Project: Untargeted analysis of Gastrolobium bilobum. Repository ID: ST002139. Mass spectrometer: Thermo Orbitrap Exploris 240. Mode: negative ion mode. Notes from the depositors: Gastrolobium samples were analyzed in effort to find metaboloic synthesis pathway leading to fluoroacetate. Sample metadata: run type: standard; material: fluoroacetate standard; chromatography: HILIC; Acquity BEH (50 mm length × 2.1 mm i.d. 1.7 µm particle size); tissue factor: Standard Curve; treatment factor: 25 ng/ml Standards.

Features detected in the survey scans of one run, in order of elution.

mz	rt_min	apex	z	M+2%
108.9356	0.01	2.5e4	-	-
100.9289	0.03	3.7e4	-	-
379.1565	0.03	3.3e4	-	-
469.9565	0.03	2.5e4	-	-
192.8405	0.03	2.4e4	-	-
155.8740	0.03	2.4e4	-	-
255.7911	0.04	2.4e4	-	-
226.9093	0.04	2.7e4	-	-
227.0612	0.04	3.0e4	-	-
79.0176	0.05	2.7e4	-	-
222.8407	0.05	2.4e4	-	-
242.1762	0.05	2.8e4	-	-
96.0203	0.05	2.8e4	-	-
170.9442	0.05	2.4e4	-	-
148.9702	0.05	2.6e4	-	-
306.8807	0.06	3.4e4	-	-
197.8521	0.06	2.4e4	-	-
100.9292	0.06	3.5e4	-	-
282.9408	0.06	2.6e4	-	-
236.8174	0.06	2.5e4	-	-
269.1315	0.06	2.3e4	-	-
101.9809	0.06	2.4e4	-	-
195.9058	0.06	2.4e4	-	-
100.9288	0.07	3.8e4	-	-
333.9385	0.07	3.5e4	-	-
384.8964	0.07	2.4e4	-	-
231.8849	0.08	2.5e4	-	-
144.9159	0.08	5.0e4	-	-
317.8306	0.08	2.5e4	-	-
157.9313	0.08	2.4e4	-	-
349.9073	0.08	2.8e4	-	-
155.8741	0.08	2.6e4	-	-
216.0877	0.09	2.5e4	-	-
174.8872	0.09	3.2e4	-	-
217.8540	0.09	3.0e4	-	-
269.1313	0.09	2.9e4	-	-
216.8806	0.09	3.3e4	-	-
360.0021	0.09	3.2e4	-	-
186.9113	0.09	2.6e4	-	-
236.8304	0.09	2.5e4	-	-
198.8508	0.10	3.3e4	-	-
156.0183	0.10	2.9e4	-	-
217.1194	0.10	2.8e4	-	-
229.9084	0.10	2.5e4	-	-
66.0098	0.10	7.9e4	-	-
187.8611	0.10	2.6e4	-	-
314.8348	0.11	2.9e4	-	-
208.9347	0.11	2.8e4	-	-
242.1762	0.11	3.0e4	-	-
63.9926	0.11	2.6e4	-	-
272.8830	0.11	2.5e4	-	-
360.0020	0.11	2.8e4	-	-
317.9101	0.11	2.6e4	-	-
325.8442	0.13	2.9e4	-	-
79.0176	0.13	4.3e4	-	-
80.0016	0.13	3.3e4	-	-
206.9217	0.13	3.2e4	-	-
234.0344	0.13	2.7e4	-	-
223.8724	0.13	2.5e4	-	-
213.9110	0.13	3.3e4	-	-
134.0347	0.13	3.0e4	-	-
184.9159	0.13	2.5e4	-	-
316.7392	0.13	2.5e4	-	-
198.8508	0.13	2.4e4	-	-
306.8807	0.13	2.9e4	-	-
100.9378	0.14	4.1e4	-	-
291.2000	0.14	2.9e4	-	-
195.8110	0.14	9.1e4	-	-
100.9291	0.15	4.3e4	-	-
159.8869	0.15	3.9e4	-	-
259.8162	0.15	3.7e4	-	-
317.8305	0.15	3.5e4	-	-
177.9131	0.15	2.7e4	-	-
247.9599	0.15	1.0e5	-	-
215.8767	0.15	8.1e4	-	-
267.1238	0.15	3.7e4	-	-
313.9307	0.15	3.5e4	-	-
148.9702	0.15	5.0e4	-	-
170.9441	0.15	3.7e4	-	-
168.8362	0.15	3.0e4	-	-
129.9364	0.15	1.9e5	-	-
316.9480	0.15	1.0e5	-	-
316.0176	0.15	7.7e4	-	-
100.9377	0.15	5.4e4	-	-
184.9843	0.15	4.7e4	-	-
210.9316	0.15	4.7e4	-	-
174.9540	0.16	7.8e4	-	-
200.9526	0.16	6.1e4	-	-
174.9263	0.16	6.1e4	-	-
65.3768	0.16	6.1e4	-	-
216.9446	0.16	5.5e4	-	-
58.7172	0.16	5.0e4	-	-
262.9760	0.16	4.8e4	-	-
147.9470	0.16	4.7e4	-	-
147.9629	0.16	4.0e4	-	-
286.9120	0.16	3.6e4	-	-
489.2776	0.16	2.0e5	1	-
65.2653	0.16	1.7e5	-	-
681.2962	0.16	1.7e5	1	-
202.9289	0.16	1.6e5	-	-
619.3718	0.16	1.6e5	1	-
177.9031	0.16	1.3e5	-	-
367.9066	0.16	1.1e5	-	-
461.1156	0.16	1.0e5	-	-
132.9235	0.16	7.5e4	-	-
185.0068	0.16	6.9e4	-	-
154.9475	0.16	6.6e4	-	-
168.9894	0.16	6.5e4	-	-
157.0118	0.16	5.5e4	-	-
170.8333	0.16	5.4e4	-	-
84.9388	0.16	5.3e4	-	-
559.4371	0.16	5.2e4	-	-
158.9392	0.16	4.7e4	-	-
563.4312	0.16	4.0e4	-	-
157.9314	0.16	3.9e4	-	-
213.0152	0.16	3.7e4	-	-
143.9520	0.16	2.9e4	-	-
602.3679	0.16	2.5e5	-	-
339.2330	0.16	2.3e5	-	-
195.9058	0.16	2.1e5	-	-
171.9469	0.16	1.5e5	-	-
128.9285	0.16	1.2e5	-	-
235.9536	0.16	1.1e5	-	-
232.9245	0.16	1.1e5	-	-
223.9086	0.16	9.7e4	-	-
272.8832	0.16	9.2e4	-	-
144.9158	0.16	8.7e4	-	-
220.9599	0.16	8.6e4	-	-
173.9575	0.16	8.4e4	-	-
491.3744	0.16	7.5e4	-	-
459.3272	0.16	6.8e4	-	-
201.9970	0.16	6.8e4	-	-
278.9298	0.16	6.6e4	-	-
192.9114	0.16	6.2e4	-	-
188.9499	0.16	5.9e4	-	-
273.0439	0.16	5.6e4	-	-
186.9341	0.16	4.2e4	-	-
161.0456	0.16	4.0e4	-	-
147.9274	0.16	3.1e4	-	-
253.0718	0.16	1.4e5	-	-
255.8804	0.16	1.1e5	-	-
100.9293	0.16	1.1e5	-	-
196.9020	0.16	9.8e4	-	-
509.2988	0.16	8.6e4	-	-
236.9529	0.16	8.1e4	-	-
275.8881	0.16	8.1e4	-	-
401.2122	0.16	7.5e4	-	-
617.3566	0.16	6.2e4	-	-
535.2782	0.16	5.2e4	-	-
547.3154	0.17	1.4e5	-	-
306.1096	0.17	1.4e5	-	-
630.3868	0.17	1.4e5	-	-
525.2941	0.17	1.3e5	-	-
521.3559	0.17	1.1e5	-	-
417.2719	0.17	1.1e5	-	-
274.8909	0.17	1.1e5	-	-
635.3673	0.17	1.0e5	-	-
701.4270	0.17	9.4e4	-	-
503.3743	0.17	8.3e4	-	-
353.2154	0.17	7.2e4	-	-
479.3749	0.17	6.8e4	-	-
67.0425	0.17	4.6e4	-	-
270.1352	0.17	4.3e4	-	-
211.1339	0.17	2.4e5	-	-
63.0440	0.17	2.4e5	-	-
564.3440	0.17	2.1e5	1	-
148.0545	0.17	1.9e5	-	-
599.3812	0.17	1.8e5	-	-
259.9549	0.17	1.6e5	-	-
191.0197	0.17	1.6e5	-	-
523.2787	0.17	1.5e5	-	-
148.0502	0.17	1.3e5	-	-
269.1311	0.17	1.1e5	-	-
263.1654	0.17	9.1e4	-	-
301.1115	0.17	8.9e4	-	-
655.4201	0.17	8.7e4	-	-
561.2939	0.17	8.2e4	-	-
363.1999	0.17	8.0e4	-	-
653.4057	0.17	7.7e4	-	-
63.1555	0.17	7.1e4	-	-
339.1857	0.17	6.7e4	-	-
131.0349	0.17	3.9e4	-	-
129.0194	0.17	3.7e4	-	-
80.9748	0.17	2.3e5	-	-
338.1611	0.17	1.9e5	-	-
572.4530	0.17	1.6e5	1	-
477.2538	0.17	1.6e5	-	-
384.1661	0.17	1.5e5	-	-
439.3066	0.17	1.5e5	-	-
353.2016	0.17	1.3e5	-	-
68.9958	0.17	1.3e5	-	-
511.3279	0.17	1.1e5	-	-
157.1235	0.17	1.0e5	-	-
436.2528	0.17	9.7e4	-	-
82.9719	0.17	9.2e4	-	-
270.2075	0.17	8.5e4	-	-
187.0976	0.17	7.4e4	-	-
439.2887	0.17	6.9e4	-	-
144.9919	0.17	6.3e4	-	-
391.1809	0.17	4.8e4	-	-
530.0855	0.17	2.4e5	-	-
528.0877	0.17	2.3e5	-	-
60.7801	0.17	2.2e5	-	-
281.1396	0.17	2.1e5	-	-
393.1968	0.17	2.1e5	-	-
78.9189	0.17	2.0e5	-	-
277.1842	0.17	2.0e5	-	-
63.9926	0.17	1.7e5	-	-
503.0662	0.17	1.6e5	-	-
216.0878	0.17	1.4e5	-	-
80.9168	0.17	1.4e5	-	-
291.2002	0.17	1.4e5	-	-
114.9341	0.17	1.3e5	-	-
225.1133	0.17	1.2e5	-	-
61.0021	0.17	1.0e5	-	-
60.5581	0.17	1.0e5	-	-
87.0087	0.17	9.7e4	-	-
160.9184	0.17	8.8e4	-	-
88.0040	0.17	8.5e4	-	-
128.9596	0.17	8.1e4	-	-
145.0507	0.17	7.6e4	-	-
303.1605	0.17	7.5e4	-	-
371.2018	0.17	7.5e4	-	-
372.3040	0.17	6.5e4	-	-
135.0122	0.17	6.1e4	-	-
369.3011	0.17	5.9e4	-	-
333.2074	0.17	5.5e4	-	-
83.9310	0.17	5.3e4	-	-
251.0940	0.17	4.8e4	-	-
72.9931	0.17	4.8e4	-	-
100.9265	0.17	4.2e4	-	-
115.0037	0.17	4.1e4	-	-
355.1585	0.18	2.1e5	-	-
501.0688	0.18	1.6e5	-	-
562.0082	0.18	1.6e5	-	-
400.2628	0.18	1.3e5	-	-
437.2557	0.18	1.3e5	-	-
395.1757	0.18	1.3e5	-	-
158.9755	0.18	1.2e5	-	-
461.3236	0.18	1.2e5	-	-
305.2158	0.18	1.1e5	-	-
102.9379	0.18	1.1e5	-	-
177.0956	0.18	8.2e4	-	-
317.2121	0.18	8.2e4	-	-
513.0955	0.18	7.1e4	-	-
341.1789	0.18	7.1e4	-	-
209.1183	0.18	6.7e4	-	-
103.0037	0.18	6.6e4	-	-
399.2232	0.18	5.2e4	-	-
267.1239	0.18	4.8e4	-	-
327.1636	0.18	2.0e5	-	-
355.1763	0.18	1.7e5	-	-
171.0663	0.18	1.6e5	-	-
396.3117	0.18	1.5e5	-	-
397.2056	0.18	1.4e5	-	-
366.3016	0.18	1.1e5	-	-
457.2643	0.18	1.1e5	-	-
511.0971	0.18	1.1e5	-	-
227.0542	0.18	1.0e5	-	-
235.9261	0.18	9.6e4	-	-
169.0507	0.18	9.5e4	-	-
272.1868	0.18	9.4e4	-	-
425.3388	0.18	9.2e4	-	-
144.9160	0.18	8.9e4	-	-
442.3539	0.18	8.4e4	-	-
275.1655	0.18	7.9e4	-	-
160.9356	0.18	6.5e4	-	-
202.9290	0.18	6.4e4	-	-
466.3649	0.18	6.2e4	-	-
118.9268	0.18	6.0e4	-	-
621.3517	0.18	3.8e4	-	-
441.2974	0.18	1.9e5	-	-
211.0975	0.18	1.8e5	-	-
239.0926	0.18	1.4e5	-	-
337.2138	0.18	1.4e5	-	-
458.2879	0.18	1.2e5	-	-
539.3095	0.18	9.7e4	-	-
136.8630	0.18	9.7e4	-	-
471.3447	0.18	8.5e4	-	-
197.0204	0.18	7.5e4	-	-
227.0593	0.18	7.4e4	-	-
444.3333	0.18	7.2e4	-	-
62.9854	0.18	7.1e4	-	-
393.2766	0.18	5.9e4	-	-
251.1289	0.18	5.1e4	-	-
213.8798	0.18	2.2e5	-	-
132.8679	0.18	2.0e5	-	-
299.2593	0.18	1.9e5	-	-
432.2715	0.18	1.9e5	-	-
134.8652	0.18	1.7e5	-	-
353.1608	0.18	1.7e5	-	-
415.2820	0.18	1.5e5	-	-
165.0192	0.18	1.3e5	-	-
364.2859	0.18	1.3e5	-	-
233.9297	0.18	1.2e5	-	-
387.2507	0.18	1.1e5	-	-
344.9791	0.18	1.0e5	-	-
422.2859	0.18	9.5e4	-	-
152.0354	0.18	9.1e4	-	-
382.2967	0.18	9.0e4	-	-
411.2866	0.18	7.8e4	-	-
457.2923	0.18	7.7e4	-	-
465.2930	0.18	6.2e4	-	-
202.0729	0.18	6.0e4	-	-
199.0068	0.18	5.6e4	-	-
490.2777	0.18	5.6e4	-	-
170.8334	0.18	4.3e4	-	-
186.9342	0.18	3.9e4	-	-
419.2765	0.19	2.0e5	-	-
421.2263	0.19	1.9e5	-	-
444.2968	0.19	1.8e5	-	-
249.1496	0.19	1.6e5	1	-
420.2704	0.19	1.4e5	-	-
101.0244	0.19	7.8e4	-	-
285.1345	0.19	7.2e4	-	-
295.1552	0.19	6.8e4	-	-
327.1449	0.19	5.7e4	-	-
341.1605	0.19	5.1e4	-	-
323.1500	0.19	4.8e4	-	-
474.3438	0.19	4.1e4	-	-
321.2104	0.19	2.2e5	-	-
239.0562	0.19	2.1e5	-	-
430.3010	0.19	1.6e5	-	-
220.0979	0.19	1.4e5	-	-
455.2632	0.19	1.4e5	-	-
195.0661	0.19	1.2e5	-	-
212.9792	0.19	1.2e5	-	-
426.2864	0.19	9.7e4	-	-
423.1381	0.19	9.6e4	-	-
155.0714	0.19	8.3e4	-	-
475.3031	0.19	8.1e4	-	-
255.1288	0.19	7.4e4	-	-
271.2281	0.19	7.0e4	-	-
184.9843	0.19	6.3e4	-	-
226.1813	0.19	6.2e4	-	-
188.9419	0.19	5.9e4	-	-
283.1913	0.19	5.8e4	-	-
315.1451	0.19	5.7e4	-	-
394.2424	0.19	5.3e4	-	-
126.9050	0.19	5.2e4	-	-
297.1707	0.19	4.5e4	-	-
396.2766	0.19	3.8e4	-	-
210.0773	0.19	3.6e4	-	-
251.1651	0.19	3.5e4	-	-
518.2593	0.19	2.5e5	-	-
377.2297	0.19	2.1e5	-	-
400.2709	0.19	2.0e5	-	-
417.2609	0.19	1.9e5	-	-
464.3230	0.19	1.3e5	-	-
307.1950	0.19	1.2e5	-	-
351.2208	0.19	1.2e5	-	-
380.2807	0.19	1.2e5	-	-
434.2145	0.19	1.2e5	-	-
255.1603	0.19	1.1e5	-	-
491.2401	0.19	9.1e4	-	-
135.9710	0.19	9.1e4	-	-
481.3134	0.19	8.8e4	-	-
424.2534	0.19	8.3e4	-	-
417.2245	0.19	8.0e4	-	-
311.1139	0.19	8.0e4	-	-
268.0683	0.19	8.0e4	-	-
475.2415	0.19	6.5e4	-	-
299.1500	0.19	6.3e4	-	-
434.2682	0.19	6.3e4	-	-
313.1652	0.19	5.3e4	-	-
258.1712	0.19	4.6e4	-	-
271.1188	0.19	3.0e4	-	-
321.1392	0.19	2.1e5	-	-
305.1759	0.19	2.0e5	-	-
401.2295	0.19	1.9e5	-	-
499.1720	0.19	1.7e5	-	-
605.3565	0.19	1.4e5	-	-
337.2049	0.19	1.3e5	-	-
442.2808	0.19	1.3e5	-	-
279.1632	0.19	1.2e5	-	-
199.0612	0.19	1.1e5	-	-
384.2757	0.19	1.1e5	-	-
394.2197	0.19	1.1e5	-	-
492.2924	0.19	1.1e5	-	-
285.1167	0.19	1.0e5	-	-
253.1446	0.19	9.6e4	-	-
335.1545	0.19	8.8e4	-	-
243.1239	0.19	6.6e4	-	-
150.0698	0.19	6.4e4	-	-
355.2237	0.19	5.3e4	-	-
254.1763	0.19	5.3e4	-	-
271.1552	0.19	4.4e4	-	-
221.1549	0.19	3.8e4	-	-
229.9372	0.20	2.2e5	-	-
449.2794	0.20	2.1e5	1	-
447.1664	0.20	1.4e5	-	-
422.3043	0.20	1.3e5	-	-
406.3098	0.20	1.1e5	-	-
310.1541	0.20	1.1e5	-	-
401.2660	0.20	1.0e5	-	-
203.1038	0.20	8.4e4	-	-
435.2185	0.20	8.3e4	-	-
356.1715	0.20	8.2e4	-	-
233.9361	0.20	7.4e4	-	-
313.2385	0.20	7.1e4	-	-
